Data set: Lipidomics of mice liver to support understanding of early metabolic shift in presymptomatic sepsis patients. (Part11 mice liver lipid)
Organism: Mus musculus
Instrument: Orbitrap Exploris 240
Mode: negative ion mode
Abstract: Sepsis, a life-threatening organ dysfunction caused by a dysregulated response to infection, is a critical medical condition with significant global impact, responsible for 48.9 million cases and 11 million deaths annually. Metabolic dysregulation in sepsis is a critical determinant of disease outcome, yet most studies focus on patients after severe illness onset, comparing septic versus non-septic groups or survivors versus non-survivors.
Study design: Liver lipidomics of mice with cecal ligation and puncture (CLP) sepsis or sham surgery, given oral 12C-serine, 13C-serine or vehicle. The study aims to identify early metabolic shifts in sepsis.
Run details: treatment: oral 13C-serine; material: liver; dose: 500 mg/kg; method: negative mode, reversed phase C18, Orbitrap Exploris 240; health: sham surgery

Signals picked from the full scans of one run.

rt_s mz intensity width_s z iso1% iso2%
195 701.085 1.2e5 3 1 64 49
195 720.009 9.6e4 3 - - -
195 201.071 9.0e4 3 - - -
195 203.074 8.1e4 5 - - -
195 607.328 7.5e4 31 - - -
195 491.090 7.0e4 4 - - -
195 625.031 6.8e4 3 - - -
196 341.049 3.0e5 6 1 20 -
196 693.035 1.1e5 3 - - -
196 887.354 9.1e4 3 - - -
196 722.009 7.3e4 3 - - -
196 566.835 7.2e4 32 - - -
196 668.033 7.2e4 3 - - -
196 861.338 7.1e4 3 - - -
197 736.519 2.3e5 4 1 36 -
197 252.997 1.5e5 32 - - -
198 223.028 3.3e5 5 - - -
198 595.101 7.6e4 3 - - -
199 470.102 1.3e5 3 - - -
199 229.874 1.2e5 5 - - -
199 745.118 8.2e4 3 - - -
199 239.949 7.7e4 9 - - -
199 225.897 6.9e4 10 - - -
199 554.869 6.9e4 30 - - -
199 211.949 6.7e4 7 - - -
199 221.842 3.8e5 13 - - -
199 377.273 2.6e5 3 1 20 -
199 228.960 2.3e5 7 - - -
199 346.018 2.2e5 25 - - -
199 519.221 1.8e5 3 - - -
199 502.138 1.8e5 7 1 26 56
199 254.957 1.6e5 11 - - -
199 257.819 1.5e5 31 - - -
199 255.822 1.5e5 27 - - -
199 215.868 1.4e5 22 - - -
199 204.974 1.4e5 31 - - -
199 491.359 1.4e5 4 1 24 -
199 229.920 1.3e5 7 - - -
199 217.866 1.2e5 9 - - -
199 467.190 9.4e4 5 - - -
199 436.192 9.4e4 3 - - -
199 465.247 8.7e4 7 1 30 -
199 468.105 8.2e4 3 1 29 -
199 449.312 7.9e4 3 - - -
199 512.166 7.8e4 5 1 21 40
199 223.840 7.1e4 7 - - -
199 231.918 7.1e4 7 1 25 -
199 543.224 7.0e4 9 - - -
200 641.107 2.0e5 3 1 54 38
200 306.937 1.6e5 5 - - -
200 297.047 9.7e4 5 - - -
200 257.955 7.2e4 5 - - -
200 300.902 7.2e4 45 - - -
200 717.105 1.9e5 3 1 72 53
200 671.099 1.5e5 3 - - -
200 368.889 7.8e4 43 - - -
203 651.103 1.2e5 7 1 53 29
205 621.111 1.8e5 4 1 41 28
206 207.837 2.0e5 30 - - -
206 205.840 1.9e5 29 - - -
207 611.133 4.1e5 3 1 52 37
207 567.088 1.4e5 3 1 51 29
207 657.137 9.3e4 3 - - -
207 744.047 7.8e4 4 1 52 -
207 746.025 2.4e5 3 1 55 72
207 647.108 2.2e5 4 - - -
207 674.128 2.2e5 3 1 61 33
207 649.107 2.0e5 3 1 45 -
207 648.109 1.6e5 3 - - -
207 735.995 1.3e5 3 1 56 92
207 756.054 1.0e5 4 1 62 56
207 494.106 8.2e4 31 - - -
211 741.063 7.4e4 3 1 59 -
214 681.078 1.9e5 3 1 55 42
217 621.111 1.5e5 4 1 43 35
217 492.109 7.6e4 31 - - -
223 812.116 3.3e5 2 - - -
223 538.411 1.5e5 3 - - -
223 853.054 7.6e4 5 - - -
224 867.128 4.4e5 6 1 74 75
224 813.114 3.0e5 5 1 72 42
224 815.153 2.5e5 4 1 61 55
224 797.164 2.0e5 5 1 73 -
224 763.156 1.9e5 3 - - -
224 857.056 1.7e5 5 - - -
224 789.112 1.1e5 5 - - -
224 492.898 1.0e5 6 - - -
224 706.820 9.1e4 7 - - -
224 654.806 8.5e4 6 - - -
225 831.043 4.4e5 5 1 71 85
225 771.146 4.4e5 4 1 58 94
225 746.168 4.3e5 4 1 67 53
225 1456.238 4.2e5 3 - - -
225 1420.261 4.2e5 3 1 128 -
225 844.013 4.0e5 5 1 46 -
225 241.056 3.8e5 3 - - -
225 843.145 3.7e5 5 1 80 52
225 203.074 3.3e5 4 - - -
225 868.049 3.2e5 5 1 56 106
225 201.071 2.9e5 3 - - -
